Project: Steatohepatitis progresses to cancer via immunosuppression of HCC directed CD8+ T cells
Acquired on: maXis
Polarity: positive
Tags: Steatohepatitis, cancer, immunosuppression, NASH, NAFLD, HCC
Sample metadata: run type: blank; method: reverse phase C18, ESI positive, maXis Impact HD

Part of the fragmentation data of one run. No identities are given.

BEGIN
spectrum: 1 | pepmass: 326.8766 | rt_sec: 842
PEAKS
#1 324.894 9
#2 278.947 8
#3 267.156 8
#4 251.925 10
#5 251.903 18
#6 195.077 10
#7 192.902 9
#8 158.965 62
#9 142.083 8
#10 90.977 100
END

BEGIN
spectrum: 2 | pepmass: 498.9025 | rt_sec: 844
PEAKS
#1 496.547 20
#2 496.496 18
#3 284.809 24
#4 254.285 18
#5 226.951 100
#6 184.888 14
#7 180.097 16
#8 160.974 16
#9 158.964 65
#10 90.976 42
END

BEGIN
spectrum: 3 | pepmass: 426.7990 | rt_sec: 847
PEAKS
#1 425.279 8
#2 385.252 8
#3 341.148 9
#4 258.888 31
#5 226.967 10
#6 184.887 8
#7 162.050 9
#8 158.964 18
#9 131.999 11
#10 90.976 100
END

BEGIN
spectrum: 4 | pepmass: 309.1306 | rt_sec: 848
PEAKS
#1 309.134 100
#2 307.181 7
#3 307.131 13
#4 266.889 9
#5 249.980 7
#6 176.064 9
#7 175.041 18
#8 174.054 8
#9 163.001 7
#10 90.975 13
END

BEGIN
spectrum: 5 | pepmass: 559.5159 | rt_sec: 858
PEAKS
#1 559.514 100
#2 420.878 2
#3 410.757 2
#4 402.110 3
#5 363.905 3
#6 326.876 4
#7 245.120 3
#8 226.952 7
#9 158.961 5
#10 90.976 13
END

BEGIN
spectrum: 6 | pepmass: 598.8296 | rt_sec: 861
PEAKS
#1 596.876 14
#2 596.611 14
#3 432.918 15
#4 430.913 15
#5 362.939 27
#6 362.911 16
#7 297.970 16
#8 294.936 28
#9 226.949 100
#10 157.098 18
END

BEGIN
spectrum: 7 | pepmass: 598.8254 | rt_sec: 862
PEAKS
#1 430.906 29
#2 409.267 15
#3 362.928 33
#4 284.816 14
#5 247.014 16
#6 226.955 100
#7 224.239 12
#8 184.888 19
#9 158.963 41
#10 90.979 19
END

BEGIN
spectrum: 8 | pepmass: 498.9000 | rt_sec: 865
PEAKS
#1 430.917 31
#2 388.877 10
#3 388.843 19
#4 362.922 27
#5 254.284 9
#6 226.954 100
#7 226.913 12
#8 184.888 12
#9 158.964 50
#10 90.977 41
END

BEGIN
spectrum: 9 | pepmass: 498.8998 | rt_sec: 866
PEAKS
#1 362.928 31
#2 362.864 7
#3 298.976 11
#4 255.289 11
#5 254.283 7
#6 227.955 14
#7 226.952 100
#8 184.889 17
#9 158.970 30
#10 90.977 9
END

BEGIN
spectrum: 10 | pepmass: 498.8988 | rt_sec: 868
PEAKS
#1 497.003 13
#2 430.899 11
#3 362.924 24
#4 320.862 15
#5 294.935 13
#6 226.952 100
#7 163.002 11
#8 158.963 32
#9 101.073 10
#10 90.977 24
END

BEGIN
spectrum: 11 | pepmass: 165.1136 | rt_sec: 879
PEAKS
#1 165.110 100
#2 149.060 8
#3 148.086 20
#4 125.910 7
#5 125.086 9
#6 124.088 21
#7 121.077 8
#8 120.080 7
#9 84.045 8
#10 83.061 16
END

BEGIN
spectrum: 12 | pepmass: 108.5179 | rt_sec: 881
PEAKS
#1 98.016 100
#2 97.011 45
#3 96.011 22
#4 92.948 28
#5 92.002 26
#6 89.002 33
#7 88.006 21
END

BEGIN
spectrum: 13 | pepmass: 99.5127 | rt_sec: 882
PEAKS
#1 98.009 9
#2 97.010 100
#3 88.005 44
END

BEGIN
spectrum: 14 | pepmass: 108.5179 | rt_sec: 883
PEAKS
#1 106.013 8
#2 105.014 11
#3 100.008 11
#4 98.014 100
#5 97.950 7
#6 97.011 15
#7 88.002 9
#8 87.005 36
#9 82.995 10
#10 78.000 9
END

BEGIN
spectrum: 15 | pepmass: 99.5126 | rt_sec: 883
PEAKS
#1 98.008 11
#2 97.010 100
#3 96.011 8
#4 92.948 4
#5 89.003 6
#6 88.004 30
#7 87.006 8
#8 78.999 17
END

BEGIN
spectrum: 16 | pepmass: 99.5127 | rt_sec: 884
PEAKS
#1 98.007 11
#2 97.010 100
#3 96.010 38
#4 90.948 9
#5 89.002 5
#6 88.004 44
#7 87.004 55
#8 78.999 9
#9 77.999 7
END

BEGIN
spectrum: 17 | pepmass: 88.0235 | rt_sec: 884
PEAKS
#1 86.007 100
#2 80.941 13
#3 77.997 28
#4 74.939 13
END

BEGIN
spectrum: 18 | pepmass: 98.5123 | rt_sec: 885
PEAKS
#1 97.011 10
#2 96.010 87
#3 95.012 8
#4 90.949 4
#5 88.006 6
#6 87.004 100
#7 86.007 4
#8 78.001 12
END

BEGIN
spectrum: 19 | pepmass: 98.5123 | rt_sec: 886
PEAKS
#1 97.010 6
#2 96.009 72
#3 90.947 4
#4 87.004 100
#5 86.007 9
#6 77.999 12
END

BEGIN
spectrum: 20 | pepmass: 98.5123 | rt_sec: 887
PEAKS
#1 97.011 5
#2 96.009 71
#3 95.011 5
#4 87.004 100
#5 86.006 4
#6 77.999 7
END

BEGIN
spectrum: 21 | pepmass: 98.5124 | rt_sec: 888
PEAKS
#1 97.011 5
#2 96.010 81
#3 95.012 6
#4 90.947 4
#5 87.005 100
#6 86.006 5
#7 77.999 13
END

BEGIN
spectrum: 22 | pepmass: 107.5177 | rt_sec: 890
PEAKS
#1 97.952 16
#2 96.017 24
#3 95.011 80
#4 88.953 18
#5 86.008 100
END

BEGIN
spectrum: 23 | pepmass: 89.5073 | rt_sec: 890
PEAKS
#1 87.004 100
#2 86.007 9
#3 77.999 9
END

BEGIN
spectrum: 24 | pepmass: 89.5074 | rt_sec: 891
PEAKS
#1 87.004 100
#2 86.006 9
#3 77.999 7
END

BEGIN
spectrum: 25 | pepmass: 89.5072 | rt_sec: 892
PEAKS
#1 87.004 100
#2 86.006 8
#3 77.999 6
END

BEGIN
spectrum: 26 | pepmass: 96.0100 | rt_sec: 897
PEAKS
#1 96.010 66
#2 94.064 8
#3 93.955 7
#4 90.948 12
#5 88.951 6
#6 87.004 100
#7 86.007 27
#8 77.997 6
#9 77.020 6
END

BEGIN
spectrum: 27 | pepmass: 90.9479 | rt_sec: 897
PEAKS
#1 90.948 22
#2 88.026 9
#3 87.042 4
#4 87.005 100
#5 79.018 4
#6 77.999 13
END

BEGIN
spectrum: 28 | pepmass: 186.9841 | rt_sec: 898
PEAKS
#1 181.951 92
#2 163.941 100
#3 146.964 30
#4 145.930 35
#5 135.943 34
#6 128.953 54
#7 119.977 27
#8 118.943 57
#9 117.981 60
#10 116.971 32
END

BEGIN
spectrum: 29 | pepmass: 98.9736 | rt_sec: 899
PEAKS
#1 97.010 11
#2 96.010 53
#3 90.948 11
#4 88.005 13
#5 87.004 100
#6 86.006 10
#7 77.999 14
END
